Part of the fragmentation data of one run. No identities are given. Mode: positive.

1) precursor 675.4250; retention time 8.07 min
193.101 6
217.103 9
231.085 10
262.239 10
263.246 6
264.258 7
285.171 7
299.151 7
311.187 14
317.163 10
325.167 6
327.181 13
339.184 66
340.189 16
341.198 100
342.202 21
343.216 46
344.218 8
355.179 32
355.213 11
356.187 57
357.194 63
358.202 15
359.209 17
371.176 27
372.177 7
373.189 19
529.514 17
530.521 16
547.525 27
548.536 12
659.432 6
672.413 12
672.516 7
673.409 45
675.426 40

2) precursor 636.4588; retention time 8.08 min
105.044 11
109.075 11
119.060 18
121.076 12
123.056 9
131.062 14
133.078 18
145.076 12
147.093 14
149.074 16
151.090 11
157.080 12
159.094 26
161.110 17
163.128 9
171.095 15
173.114 12
175.091 12
213.146 11
225.149 11
241.146 8
285.202 9
301.204 15
309.211 14
317.206 16
322.180 9
323.188 10
324.195 10
325.203 14
337.167 8
338.171 9
339.184 17
380.216 10
633.418 22
634.447 18
636.458 100

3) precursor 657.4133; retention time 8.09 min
84.999 15
107.059 3
145.040 8
231.084 7
255.123 3
283.159 3
297.173 5
311.186 4
323.188 6
325.167 11
325.204 7
327.183 5
337.168 3
338.177 4
339.183 33
339.243 7
340.189 13
341.198 100
342.202 20
343.214 10
355.179 34
356.183 8
357.195 16
358.197 4
359.207 7
369.163 3
371.174 5
373.188 6
374.194 3
516.506 3
534.520 4
654.405 6
654.568 57
655.403 23
655.570 28
657.414 64

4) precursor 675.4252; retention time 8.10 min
121.075 16
191.049 13
191.088 13
262.239 21
263.240 13
264.254 19
311.188 27
317.163 52
323.189 20
325.202 17
327.182 26
327.219 14
337.166 12
339.184 100
340.190 31
341.198 99
342.205 24
343.181 17
343.214 47
355.179 61
356.185 64
356.226 15
357.193 95
358.198 20
359.211 37
371.175 51
373.188 29
375.210 17
389.187 16
529.516 44
530.524 27
547.525 48
548.534 24
672.445 18
673.409 82
675.423 82

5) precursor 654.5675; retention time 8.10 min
84.999 8
133.078 3
145.040 3
159.097 3
231.084 3
311.187 3
323.187 3
325.168 7
337.167 4
338.174 2
339.183 20
339.241 9
340.188 6
341.199 100
342.202 13
353.165 2
353.200 4
355.178 18
356.183 3
357.195 12
371.178 2
652.453 2
652.542 2
654.568 52

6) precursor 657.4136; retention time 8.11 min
84.999 10
119.060 2
121.076 2
145.041 3
231.083 2
283.157 2
297.207 2
311.187 2
323.191 3
325.164 2
325.205 4
327.185 2
337.166 2
338.173 2
339.185 25
339.242 6
340.188 6
341.199 100
342.202 24
343.212 10
353.163 2
355.179 17
355.214 3
356.185 6
357.195 10
358.196 2
359.213 4
371.174 4
373.190 3
654.568 43
655.400 12
655.569 20
657.414 57

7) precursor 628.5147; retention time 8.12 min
81.041 1
85.000 10
95.058 3
109.073 3
135.094 1
144.078 3
145.027 10
147.095 1
149.109 1
151.126 9
152.130 1
155.063 1
169.138 9
175.128 1
179.050 1
204.107 3
239.220 2
257.233 2
295.181 2
310.215 1
323.185 1
325.202 3
326.210 2
327.226 1
339.182 5
340.186 2
341.201 4
342.202 2
343.178 1
355.180 2
357.192 2
372.265 2
625.026 1
625.423 17
626.424 9
628.515 100

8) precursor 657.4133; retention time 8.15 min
84.999 16
135.092 4
144.079 6
147.095 5
149.110 3
237.205 4
255.123 5
257.230 4
297.189 5
312.187 4
323.189 5
325.166 8
325.205 9
327.178 8
337.167 6
339.184 53
339.244 13
340.191 19
340.247 5
341.200 61
342.204 11
343.215 23
353.165 4
355.179 23
356.183 8
357.194 22
359.208 8
371.175 6
373.188 11
398.315 5
534.524 4
654.397 4
654.568 100
655.404 27
655.570 59
657.414 87

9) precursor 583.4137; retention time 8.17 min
91.025 43
93.041 45
95.057 55
105.043 49
107.059 41
119.061 72
121.077 61
131.061 54
133.078 70
135.093 47
143.063 55
145.078 73
147.094 81
149.110 49
157.080 98
159.095 62
161.111 62
169.080 35
171.096 83
173.112 100
175.128 63
183.097 59
185.114 50
195.098 34
197.114 45
199.130 67
207.099 33
209.114 71
211.129 34
223.132 45
241.180 47
259.193 58
305.201 52
309.230 33
333.233 60
581.418 86

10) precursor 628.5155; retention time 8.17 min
81.040 1
83.055 2
84.999 11
95.057 3
109.074 1
144.079 6
145.027 13
149.109 1
151.126 9
152.128 1
159.097 2
169.137 8
187.126 1
204.105 4
239.222 3
257.234 2
295.180 2
309.206 1
310.215 2
325.206 1
326.211 2
339.182 3
340.187 2
341.197 6
342.199 2
343.174 1
355.180 3
357.196 3
372.271 1
373.193 1
511.229 2
625.421 15
626.422 10
626.493 3
626.546 1
628.515 100

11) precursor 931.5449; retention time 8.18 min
104.081 1
133.080 1
149.074 1
161.110 1
171.098 1
172.111 1
184.053 6
189.150 1
283.006 1
321.304 2
368.045 1
566.551 5
567.554 2
586.433 1
612.526 2
613.432 1
655.333 4
656.340 2
671.572 2
679.329 7
680.337 2
765.464 2
766.446 1
769.492 2
770.497 1
790.579 1
873.564 1
913.565 1
927.548 1
927.725 3
928.555 1
928.717 3
929.567 1
929.617 1
929.717 1
931.545 100

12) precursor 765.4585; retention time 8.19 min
184.054 100
185.057 4
428.367 2
489.241 11
490.247 3
517.275 8
518.278 3
765.458 72

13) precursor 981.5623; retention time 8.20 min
333.234 1
347.082 1
517.279 1
679.332 7
680.335 3
681.342 1
705.348 3
706.350 1
819.506 1
820.517 1
981.562 100

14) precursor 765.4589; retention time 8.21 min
184.054 100
185.058 5
428.368 3
489.241 4
517.274 3
765.458 25

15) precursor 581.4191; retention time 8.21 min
93.041 25
105.043 38
107.059 25
119.061 75
121.075 45
131.063 32
133.077 61
135.094 25
143.063 38
145.079 61
147.094 41
157.080 100
158.086 26
159.095 54
161.111 29
169.081 39
171.096 72
173.112 55
183.098 50
185.113 37
191.125 26
195.097 31
197.114 32
199.130 43
208.106 26
209.116 49
211.131 31
221.118 31
223.131 38
233.118 25
247.132 26
249.148 29
261.151 28
275.164 28
283.193 34
581.412 30

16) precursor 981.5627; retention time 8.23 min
184.053 1
341.202 1
373.196 1
517.274 1
679.331 8
680.339 3
681.333 1
705.351 3
706.350 1
819.502 1
978.671 1
978.739 1
981.562 100

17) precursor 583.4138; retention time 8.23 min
105.043 38
107.059 42
119.060 61
121.076 51
131.062 35
133.077 63
143.063 48
145.078 70
147.095 47
157.079 100
158.086 30
159.095 53
169.081 48
171.097 72
173.112 76
183.097 68
184.103 35
185.113 56
191.124 27
195.098 49
197.113 47
199.130 56
207.100 32
209.115 87
211.130 30
217.141 28
221.117 41
223.130 50
233.115 25
235.132 28
247.134 47
249.149 35
261.150 42
263.166 25
275.166 44
283.193 40

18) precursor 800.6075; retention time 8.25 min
86.067 1
104.080 19
105.084 1
132.078 7
178.088 2
184.054 8
185.057 1
472.359 1
544.362 1
797.625 1
800.608 100

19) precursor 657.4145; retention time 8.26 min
84.999 22
93.042 4
135.094 5
144.080 6
147.093 5
241.138 3
257.236 4
297.190 6
310.177 5
311.182 6
311.209 4
323.185 4
325.205 11
327.221 4
339.185 30
339.243 17
340.188 9
341.199 51
342.202 13
343.214 12
353.162 3
355.178 30
355.211 7
356.185 8
357.196 19
359.213 4
369.192 4
371.174 10
373.192 10
516.512 5
611.406 3
654.418 11
654.567 100
655.417 38
655.569 53
657.414 53

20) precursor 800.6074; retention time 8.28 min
86.067 1
104.080 19
105.083 1
132.078 9
133.079 1
178.088 2
184.054 8
185.056 1
307.215 1
472.360 1
490.371 1
544.364 1
797.630 1
800.608 100

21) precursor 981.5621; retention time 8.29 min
109.037 1
121.078 1
131.063 1
147.095 1
159.096 1
184.052 1
217.106 1
265.178 1
308.217 1
309.208 1
341.199 1
343.217 1
347.081 1
357.193 1
373.197 1
383.151 1
518.499 1
574.393 1
575.398 1
639.436 1
653.313 3
654.326 1
661.440 1
679.330 1
680.348 1
731.365 4
732.362 2
733.386 1
819.507 1
820.510 1
977.650 1
978.633 1
978.703 1
979.618 1
979.741 1
981.563 100

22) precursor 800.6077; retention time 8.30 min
86.067 1
104.080 20
105.083 1
132.078 8
133.080 1
178.088 2
184.054 6
185.058 1
472.361 1
544.362 1
797.630 1
800.607 100

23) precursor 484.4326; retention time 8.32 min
84.999 47
86.002 2
95.057 1
104.079 1
137.105 1
144.080 7
145.080 2
180.124 1
184.055 1
185.115 1
323.318 2
341.329 2
425.355 11
426.358 5
481.326 1
484.432 100

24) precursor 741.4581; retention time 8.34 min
184.054 71
185.058 3
307.215 3
428.370 1
491.258 29
492.261 8
493.268 1
681.484 2
738.562 2
741.458 100

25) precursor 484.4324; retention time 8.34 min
84.999 53
85.074 1
86.002 1
103.012 2
123.092 1
129.053 1
144.078 9
184.056 1
197.115 1
323.320 2
341.334 1
425.355 14
426.361 4
481.551 1
484.431 100

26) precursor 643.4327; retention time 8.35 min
135.093 3
159.094 2
262.237 6
264.255 15
265.258 4
280.252 10
281.253 2
316.155 2
323.185 2
325.204 31
326.208 7
339.180 2
341.199 45
342.204 11
343.212 4
355.180 6
355.217 2
357.194 6
359.211 5
388.196 17
389.198 6
390.192 5
500.481 10
501.482 4
502.496 24
503.500 6
518.490 10
519.493 3
520.506 29
521.507 6
522.521 8
640.412 4
640.514 5
641.417 31
641.524 3
643.432 100

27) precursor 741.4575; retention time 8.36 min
124.975 2
184.054 100
185.057 4
313.262 6
491.258 10
492.258 3
681.486 2
741.457 47

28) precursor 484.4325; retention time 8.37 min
84.999 53
86.001 2
96.059 1
105.043 1
111.092 2
127.089 1
133.077 1
144.079 6
145.081 1
151.128 1
184.051 2
323.317 2
425.358 14
426.355 3
481.552 2
484.432 100

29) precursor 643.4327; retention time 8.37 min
159.097 6
256.249 5
262.240 15
264.255 54
265.257 8
280.251 22
311.188 6
325.203 27
328.254 8
339.183 12
341.199 45
342.202 12
343.213 7
355.180 16
356.179 5
357.193 14
359.212 9
388.197 70
389.200 15
390.193 16
500.479 23
501.481 11
502.496 66
503.497 13
518.488 29
519.496 13
520.508 65
521.512 10
522.522 15
640.398 10
640.433 8
640.512 13
641.417 60
641.520 11
641.569 5
643.432 100

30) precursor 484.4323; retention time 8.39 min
84.999 52
86.004 2
104.080 3
105.044 1
107.057 2
109.075 2
111.090 1
123.056 2
123.089 1
133.079 1
137.107 2
144.079 8
155.064 1
183.098 2
184.053 3
184.872 1
193.012 1
201.146 1
209.065 1
270.223 1
279.157 2
361.303 1
378.297 1
425.355 13
426.362 8
481.221 2
481.333 2
481.369 2
484.432 100

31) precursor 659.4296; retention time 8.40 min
119.060 6
121.076 5
133.077 5
145.077 10
147.094 7
159.095 6
173.111 5
175.092 4
183.097 5
197.115 8
211.131 4
267.197 10
268.202 5
285.208 5
325.167 5
325.205 7
327.187 9
339.184 22
340.188 8
341.199 100
342.202 29
343.208 13
355.178 25
356.183 7
357.194 22
358.201 5
359.208 10
371.174 24
371.213 13
372.179 9
373.190 11
375.205 5
656.406 13
656.573 13
657.415 68
659.430 51

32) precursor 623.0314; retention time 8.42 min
114.065 5
287.936 4
289.930 6
331.945 10
351.950 6
393.965 19
413.970 13
415.965 15
455.982 18
457.981 5
475.989 22
477.986 33
494.451 4
540.005 89
541.008 9
558.015 31
621.405 4
623.032 100

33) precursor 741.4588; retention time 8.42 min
86.067 3
184.054 100
185.058 6
428.365 2
489.243 5
493.276 3
681.485 3
741.457 28

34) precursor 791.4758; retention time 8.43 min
86.066 2
104.079 2
121.076 2
124.974 1
128.120 2
146.959 4
184.054 51
185.057 2
305.197 1
467.257 1
489.242 20
490.247 6
491.243 1
543.289 8
544.291 3
585.527 2
607.504 4
731.500 10
732.505 5
733.509 1
788.498 1
788.574 7
789.575 4
791.475 100

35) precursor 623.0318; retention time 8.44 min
114.066 4
287.934 4
289.931 4
329.949 4
331.944 8
339.184 5
351.953 7
353.944 5
393.963 22
395.960 5
413.972 12
415.967 13
455.983 18
457.978 6
475.991 21
477.986 30
494.452 4
540.004 85
541.006 10
558.015 28
623.033 100

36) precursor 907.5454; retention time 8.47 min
184.053 1
313.263 1
347.085 1
497.304 1
651.303 3
652.303 1
659.362 7
660.368 3
661.367 1
698.441 1
745.488 1
746.500 1
905.579 1
907.545 100

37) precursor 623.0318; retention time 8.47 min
114.066 4
289.930 4
291.925 4
309.206 7
325.205 4
331.942 10
339.184 11
351.949 7
373.955 4
393.963 19
395.961 4
413.971 10
415.967 12
455.982 17
457.977 6
475.990 18
477.985 30
478.978 4
540.004 88
541.008 7
558.015 26
559.016 4
620.415 4
621.416 4
623.031 100

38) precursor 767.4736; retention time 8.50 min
184.054 97
185.057 4
321.305 3
491.258 14
492.259 4
517.275 9
518.277 3
767.474 100

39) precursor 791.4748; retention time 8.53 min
91.011 1
104.080 2
119.060 1
127.013 1
132.078 1
133.077 1
146.959 1
184.054 18
185.059 1
243.069 1
331.215 1
333.237 1
428.369 1
495.296 1
515.258 14
516.261 5
517.274 14
518.276 4
519.284 1
594.524 1
607.504 1
731.504 2
732.503 1
733.506 1
772.573 1
773.574 1
788.574 2
789.523 3
791.475 100

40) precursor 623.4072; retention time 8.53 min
289.931 4
309.208 69
310.210 13
331.945 11
337.168 19
338.171 5
351.952 8
353.947 5
355.179 7
373.956 4
393.964 19
413.971 15
415.966 11
455.982 20
457.981 6
475.990 23
477.985 40
540.004 100
541.006 11
558.015 34
559.017 5
623.408 14

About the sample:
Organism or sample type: Sarcophyton glaucum
MS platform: maXis
Sample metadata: material: soft coral, dried; setting: marine, 5-30 m depth; extract: dichloromethane-methanol (1:1); method: C18 reverse phase, ESI positive, maXis
Data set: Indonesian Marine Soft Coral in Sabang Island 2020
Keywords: Diterpenoid, Cembrane, Sabang Island
